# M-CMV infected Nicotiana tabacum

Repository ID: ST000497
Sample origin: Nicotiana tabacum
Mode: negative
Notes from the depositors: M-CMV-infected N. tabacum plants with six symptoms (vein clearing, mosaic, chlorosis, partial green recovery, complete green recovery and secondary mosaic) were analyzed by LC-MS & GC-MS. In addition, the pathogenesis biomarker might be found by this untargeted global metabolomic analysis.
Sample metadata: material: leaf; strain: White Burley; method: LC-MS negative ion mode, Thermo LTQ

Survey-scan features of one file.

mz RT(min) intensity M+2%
729.8 5.41 2.7e3 -
623.3 5.41 1.7e3 -
469.5 5.41 1.4e3 -
153.1 5.41 1.2e3 -
770.8 5.42 2.9e3 -
777.6 5.42 2.8e3 -
769.8 5.42 2.5e3 -
607.5 5.42 2.1e3 -
583.3 5.42 1.6e3 -
982.3 5.42 1.3e3 -
490.6 5.42 1.2e3 -
541.4 5.43 5.0e3 -
771.8 5.43 2.8e3 -
745.6 5.43 2.0e3 -
665.2 5.43 1.9e3 -
543.5 5.43 1.7e3 -
892.3 5.43 1.5e3 -
211.2 5.43 1.4e3 -
515.4 5.43 1.2e3 -
830.5 5.44 4.7e3 -
529.4 5.44 4.0e3 -
392.6 5.44 2.9e3 -
675.5 5.44 2.7e3 -
781.5 5.44 1.8e3 -
569.6 5.44 1.7e3 -
625.5 5.44 1.7e3 -
474.3 5.44 1.2e3 -
748.6 5.44 4.5e3 -
511.5 5.44 4.3e3 -
358.6 5.44 3.4e3 -
573.6 5.44 2.8e3 -
550.7 5.44 2.1e3 -
633.4 5.45 4.2e3 -
457.4 5.45 2.8e3 -
747.5 5.45 2.4e3 -
364.5 5.45 2.1e3 -
617.7 5.45 2.0e3 -
878.7 5.45 2.0e3 -
189.1 5.45 1.9e3 -
905.1 5.45 1.7e3 -
